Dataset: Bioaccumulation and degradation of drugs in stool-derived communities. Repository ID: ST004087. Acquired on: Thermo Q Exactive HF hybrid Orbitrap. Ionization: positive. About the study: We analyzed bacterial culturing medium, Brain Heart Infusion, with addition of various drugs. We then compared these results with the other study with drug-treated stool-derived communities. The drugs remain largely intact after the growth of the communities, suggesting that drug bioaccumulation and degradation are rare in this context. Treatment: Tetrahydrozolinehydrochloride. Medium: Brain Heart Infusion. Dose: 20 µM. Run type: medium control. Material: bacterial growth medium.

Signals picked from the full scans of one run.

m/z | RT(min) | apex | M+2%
458.3089 | 2.68 | 5.3e5 | -
442.2411 | 2.68 | 5.3e5 | -
549.2278 | 2.68 | 4.8e5 | -
89.0601 | 2.68 | 4.8e5 | -
536.3192 | 2.68 | 3.8e5 | -
615.3318 | 2.68 | 3.5e5 | -
306.1660 | 2.69 | 4.4e6 | -
546.2768 | 2.69 | 1.5e6 | -
133.0609 | 2.69 | 1.1e6 | -
382.2447 | 2.69 | 1.1e6 | -
527.2816 | 2.69 | 9.7e5 | -
589.3192 | 2.69 | 8.4e5 | -
499.2881 | 2.69 | 7.8e5 | -
314.1711 | 2.69 | 7.3e5 | -
485.2718 | 2.69 | 5.6e5 | -
559.3086 | 2.69 | 5.6e5 | -
339.1652 | 2.69 | 5.0e5 | -
767.3571 | 2.69 | 4.9e5 | -
540.3177 | 2.69 | 3.4e5 | -
423.1979 | 2.69 | 2.0e6 | -
233.1497 | 2.69 | 1.9e6 | -
280.2020 | 2.69 | 1.8e6 | -
271.1290 | 2.69 | 1.5e6 | -
268.1269 | 2.69 | 1.5e6 | -
388.1353 | 2.69 | 1.1e6 | -
276.1378 | 2.69 | 9.6e5 | -
491.2827 | 2.69 | 8.4e5 | -
472.2397 | 2.69 | 7.7e5 | -
385.2081 | 2.69 | 6.7e5 | -
460.2401 | 2.69 | 6.2e5 | -
61.5356 | 2.69 | 5.6e5 | -
524.2474 | 2.69 | 5.5e5 | -
245.0970 | 2.69 | 5.5e5 | -
459.2455 | 2.69 | 4.8e5 | -
316.1773 | 2.69 | 4.6e5 | -
210.0432 | 2.69 | 4.4e5 | -
61.5365 | 2.69 | 3.9e5 | -
563.3037 | 2.69 | 3.8e5 | -
317.1820 | 2.70 | 4.6e6 | -
437.2032 | 2.70 | 4.2e6 | -
497.2721 | 2.70 | 3.8e6 | -
290.1712 | 2.70 | 3.8e6 | -
528.2304 | 2.70 | 2.7e6 | -
118.0614 | 2.70 | 1.6e6 | -
374.2033 | 2.70 | 1.4e6 | -
67.2895 | 2.70 | 7.5e5 | -
462.2561 | 2.70 | 5.4e5 | -
67.2906 | 2.70 | 5.2e5 | -
508.2385 | 2.70 | 5.2e5 | -
273.1446 | 2.70 | 4.5e5 | -
367.1975 | 2.70 | 4.1e5 | -
239.1139 | 2.70 | 4.1e5 | -
372.1882 | 2.70 | 4.1e5 | -
148.0605 | 2.70 | 4.0e5 | -
337.1997 | 2.70 | 3.9e5 | -
411.2239 | 2.70 | 3.4e5 | -
755.3934 | 2.70 | 4.0e6 | 8
214.1186 | 2.70 | 2.2e6 | -
83.0608 | 2.70 | 2.1e6 | -
375.1875 | 2.70 | 1.9e6 | -
635.2832 | 2.70 | 1.0e6 | -
328.1978 | 2.70 | 7.9e5 | -
418.2293 | 2.70 | 7.9e5 | -
530.2947 | 2.70 | 7.1e5 | -
492.2665 | 2.70 | 6.8e5 | -
212.1031 | 2.70 | 6.7e5 | -
565.2617 | 2.70 | 6.5e5 | -
270.1583 | 2.70 | 6.4e5 | -
206.1023 | 2.70 | 6.2e5 | -
391.2186 | 2.70 | 6.1e5 | -
425.2505 | 2.70 | 5.7e5 | -
215.1027 | 2.70 | 5.7e5 | -
360.1875 | 2.70 | 5.7e5 | -
251.1141 | 2.70 | 5.4e5 | -
125.0711 | 2.70 | 5.1e5 | -
336.1790 | 2.70 | 5.0e5 | -
199.1078 | 2.70 | 4.6e5 | -
98.0603 | 2.70 | 4.2e5 | -
503.2825 | 2.70 | 4.0e5 | -
369.1759 | 2.70 | 3.9e5 | -
892.4458 | 2.70 | 3.8e5 | -
315.1662 | 2.71 | 4.3e6 | -
278.1167 | 2.71 | 1.6e6 | -
362.1922 | 2.71 | 1.6e6 | -
84.0448 | 2.71 | 1.5e6 | -
419.2139 | 2.71 | 1.0e6 | -
373.2561 | 2.71 | 9.7e5 | -
646.3413 | 2.71 | 9.7e5 | -
665.3143 | 2.71 | 9.6e5 | -
244.1656 | 2.71 | 9.5e5 | -
121.0626 | 2.71 | 8.8e5 | -
419.2436 | 2.71 | 8.6e5 | -
404.2142 | 2.71 | 7.0e5 | -
577.3349 | 2.71 | 6.9e5 | -
377.2034 | 2.71 | 6.6e5 | -
671.3501 | 2.71 | 6.4e5 | -
529.2978 | 2.71 | 5.5e5 | -
432.2455 | 2.71 | 5.4e5 | -
672.3549 | 2.71 | 5.2e5 | -
461.2240 | 2.71 | 4.6e5 | -
